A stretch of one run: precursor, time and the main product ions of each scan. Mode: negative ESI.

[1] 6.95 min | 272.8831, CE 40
116.9287 (9926), 201.0713 (4040), 202.0788 (9999), 203.0870 (9101), 254.8739 (441), 272.8838 (2048)

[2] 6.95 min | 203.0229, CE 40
59.0139 (8502), 61.9884 (3640), 102.0325 (564), 150.9247 (612), 158.0949 (692), 196.0674 (724), 201.0715 (9999), 203.0232 (1191)

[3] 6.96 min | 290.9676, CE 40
59.0141 (290), 78.9592 (1461), 96.9702 (628), 174.9820 (377), 201.0719 (4145), 202.0788 (9999), 203.0871 (9745), 269.1591 (348), 290.9687 (794)

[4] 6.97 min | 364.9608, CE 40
59.0140 (1983), 78.9591 (2651), 200.9546 (3230), 201.0252 (947), 201.0715 (4245), 202.0788 (9999), 202.9770 (407), 203.0871 (9140), 282.9571 (1407), 349.3953 (337)

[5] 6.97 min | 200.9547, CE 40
59.0139 (9999), 78.9591 (972), 157.0357 (641)

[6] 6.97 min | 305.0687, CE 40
59.0139 (5522), 79.9007 (234), 141.0172 (3203), 143.0474 (342), 191.1363 (279), 201.0717 (4062), 202.0788 (9999), 203.0872 (7768), 219.0885 (298)

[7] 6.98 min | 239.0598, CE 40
74.9910 (433), 91.0222 (577), 116.9289 (508), 154.0619 (412), 201.0710 (3801), 202.0788 (9999), 203.0868 (9760), 223.0287 (5219)

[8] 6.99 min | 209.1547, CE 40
84.9908 (357), 93.1279 (367), 120.0219 (601), 121.0300 (2036), 152.8577 (379), 201.0713 (3852), 202.0788 (9970), 203.0869 (9999), 209.1547 (1905)

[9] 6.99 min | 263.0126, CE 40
59.0138 (3510), 141.0173 (1338), 201.0709 (3776), 202.0788 (9999), 203.0870 (8178)

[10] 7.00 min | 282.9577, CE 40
59.0140 (3967), 64.0093 (317), 78.9592 (5488), 105.1393 (298), 171.9591 (309), 200.9551 (3830), 201.0262 (1012), 201.0717 (3652), 202.0788 (9999), 203.0871 (8661)

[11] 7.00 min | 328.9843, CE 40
59.0140 (4138), 141.0168 (2141), 201.0721 (4155), 202.0788 (9999), 203.0870 (9706), 246.9810 (2666)

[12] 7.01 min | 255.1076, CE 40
131.0828 (6421), 173.1045 (3122), 201.0713 (3682), 202.0788 (9999), 203.0871 (6549)

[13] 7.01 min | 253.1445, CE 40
56.9706 (300), 84.9792 (289), 201.0717 (3488), 202.0788 (9999), 203.0866 (7944), 209.1543 (770), 215.9958 (302), 220.0827 (341)

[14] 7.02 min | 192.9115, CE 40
59.0141 (3283), 65.9898 (983), 74.0299 (1019), 114.9351 (1130), 174.9009 (3637), 192.9116 (9999)

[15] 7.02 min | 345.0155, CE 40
51.9151 (308), 59.0140 (4360), 69.8845 (320), 135.9221 (320), 141.0170 (3012), 201.0718 (3813), 202.0788 (9999), 203.0875 (7817), 219.9793 (323), 246.9825 (438)

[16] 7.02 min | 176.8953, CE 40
78.9594 (9853), 109.8919 (5746), 127.2121 (6108), 142.4249 (6933), 176.8954 (9999)

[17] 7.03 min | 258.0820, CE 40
61.9883 (9999), 68.0076 (282), 80.9097 (274), 131.0823 (879), 173.1046 (406), 201.0710 (3642), 202.0559 (591), 202.0788 (9032), 203.0867 (8007)

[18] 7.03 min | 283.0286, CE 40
59.0138 (3437), 60.0178 (343), 62.0524 (352), 78.9591 (4816), 200.9545 (3440), 201.0259 (986), 201.0713 (4455), 202.0788 (9999), 203.0868 (8461)

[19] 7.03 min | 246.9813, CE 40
52.9902 (334), 56.0783 (370), 59.0139 (3154), 100.0643 (395), 141.0170 (1682), 201.0716 (3488), 202.0788 (9999), 203.0871 (9110), 219.0819 (338), 225.9202 (352)

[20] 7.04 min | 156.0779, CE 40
114.0561 (5431), 124.1405 (3501), 156.0777 (9999)

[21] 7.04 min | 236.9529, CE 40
116.9287 (5815), 125.9348 (318), 194.9822 (563), 201.0715 (4152), 202.0788 (9999), 203.0873 (9438)

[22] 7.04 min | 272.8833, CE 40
116.9285 (7431), 201.0710 (3774), 202.0559 (660), 202.0788 (9999), 203.0870 (8114), 218.1618 (362), 226.1295 (317), 236.8598 (411), 272.8833 (1947)

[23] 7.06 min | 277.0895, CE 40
178.0599 (2610), 195.0862 (1893), 201.0718 (3960), 202.0788 (9999), 203.0867 (8407)

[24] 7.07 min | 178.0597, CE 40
108.0573 (1605), 118.3486 (1572), 125.1782 (1294), 147.3246 (1472), 148.0497 (2221), 178.0602 (9999)

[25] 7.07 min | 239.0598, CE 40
61.9884 (516), 74.9910 (536), 154.0628 (1396), 201.0714 (4255), 202.0788 (9999), 203.0867 (8759), 223.0287 (5473), 223.0543 (512)

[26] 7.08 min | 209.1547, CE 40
120.0217 (573), 121.0296 (1627), 163.0914 (233), 201.0713 (3342), 202.0788 (9999), 202.1029 (455), 203.0866 (7294), 209.1538 (1520)

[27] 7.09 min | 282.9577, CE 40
59.0138 (1546), 78.9591 (2578), 200.9541 (1681), 201.0254 (464), 201.0712 (4130), 202.0788 (9999), 203.0871 (7690)

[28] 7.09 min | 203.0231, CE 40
59.0140 (5873), 61.9884 (4369), 201.0714 (9999), 203.0264 (1266)

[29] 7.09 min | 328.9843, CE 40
59.0138 (1816), 141.0169 (617), 201.0717 (4128), 202.0788 (9999), 203.0872 (8871), 203.1681 (317), 207.0486 (286), 246.9828 (763), 248.1419 (286)

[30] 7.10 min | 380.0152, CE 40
78.9592 (1376), 107.8531 (242), 158.9261 (394), 201.0717 (3811), 202.0788 (9999), 203.0872 (7846), 282.0396 (437), 325.3221 (278), 380.0173 (309)

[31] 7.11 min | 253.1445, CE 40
201.0716 (3252), 202.0788 (9999), 202.9752 (319), 203.0871 (7543), 209.1550 (801)

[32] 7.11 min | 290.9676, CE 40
78.9593 (627), 188.0601 (265), 201.0711 (4255), 202.0788 (9999), 203.0870 (7289)

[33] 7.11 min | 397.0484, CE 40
73.9914 (308), 78.9592 (1124), 131.0828 (1222), 178.0606 (573), 201.0254 (287), 201.0718 (3029), 202.0584 (249), 202.0788 (9999), 203.0870 (8891), 238.0680 (389), 267.8086 (277), 297.0349 (295)

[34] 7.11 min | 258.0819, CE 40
61.9884 (9999), 131.0828 (1183), 173.1043 (483), 201.0715 (923), 202.0788 (2680), 203.0871 (2191)

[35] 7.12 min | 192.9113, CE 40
53.9062 (1572), 59.0140 (3220), 174.9016 (7763), 192.9111 (9999)

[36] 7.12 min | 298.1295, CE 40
58.9140 (323), 61.9886 (348), 201.0716 (3537), 202.0788 (9999), 203.0872 (8959), 298.1317 (556)

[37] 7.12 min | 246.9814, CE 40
53.9599 (338), 59.0139 (3357), 122.0186 (303), 141.0171 (1446), 152.1436 (370), 179.9995 (309), 201.0711 (3960), 202.0788 (9999), 203.0868 (8857)

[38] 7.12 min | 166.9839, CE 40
68.9960 (2339), 120.9421 (1487), 138.9524 (1267), 148.9734 (9999), 166.9839 (9604)

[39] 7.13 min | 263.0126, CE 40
59.0138 (2087), 86.8921 (257), 128.0037 (300), 141.0169 (576), 201.0715 (3776), 202.0788 (9999), 203.0870 (7699)

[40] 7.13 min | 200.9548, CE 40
59.0139 (9999), 78.9592 (750), 157.0363 (502), 159.0149 (258)

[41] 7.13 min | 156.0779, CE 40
53.0550 (1727), 114.0562 (4089), 156.0777 (9999)

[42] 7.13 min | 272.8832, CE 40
51.9921 (285), 116.9286 (5546), 201.0710 (3967), 202.0788 (9999), 203.0868 (9106), 248.1615 (353), 272.8835 (1294)

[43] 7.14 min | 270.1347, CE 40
61.9541 (342), 72.9558 (317), 201.0716 (3503), 202.0788 (9999), 203.0870 (8095)

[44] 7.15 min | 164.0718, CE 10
147.0454 (2524), 164.0712 (9999)

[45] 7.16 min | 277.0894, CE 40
108.0576 (334), 156.1292 (344), 178.0600 (2551), 195.0862 (1638), 201.0713 (3552), 202.0788 (9999), 203.0869 (9359)

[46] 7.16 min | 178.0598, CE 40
65.0774 (1980), 65.9617 (1550), 118.9978 (1948), 178.0607 (9999)

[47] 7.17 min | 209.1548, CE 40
120.0218 (283), 121.0295 (1816), 150.0030 (267), 201.0712 (3576), 202.0788 (9999), 203.0867 (8031), 209.1547 (1384)

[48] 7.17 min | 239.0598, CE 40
59.9610 (297), 61.9885 (508), 74.9908 (512), 91.0226 (491), 154.0628 (986), 160.8943 (560), 201.0718 (4106), 202.0788 (9999), 203.0872 (8852), 207.1823 (308), 223.0005 (351), 223.0285 (5444), 223.0537 (470)

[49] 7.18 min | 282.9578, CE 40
59.0107 (472), 59.0139 (2429), 69.0056 (281), 74.9511 (319), 78.9592 (3344), 200.9551 (2392), 201.0267 (858), 201.0716 (4365), 202.0788 (9999), 203.0869 (8559), 211.8667 (289)

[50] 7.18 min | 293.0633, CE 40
96.9609 (484), 96.9697 (1659), 116.8630 (351), 131.0830 (1109), 201.0712 (3798), 202.0788 (9999), 203.0521 (341), 203.0868 (8876), 221.1546 (1050), 236.1060 (720)

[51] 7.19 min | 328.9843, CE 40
59.0140 (3479), 141.0174 (2101), 201.0714 (3523), 202.0788 (9999), 203.0869 (8954), 246.9816 (1955)

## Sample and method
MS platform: Thermo Orbitrap Exploris 120
Run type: pooled QC
Sample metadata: material: Tumor cells; chromatography: HILIC; Atlantis Premier BEH Z-HILIC Column (2.1 × 100 mm, 1.7 μm)
Project: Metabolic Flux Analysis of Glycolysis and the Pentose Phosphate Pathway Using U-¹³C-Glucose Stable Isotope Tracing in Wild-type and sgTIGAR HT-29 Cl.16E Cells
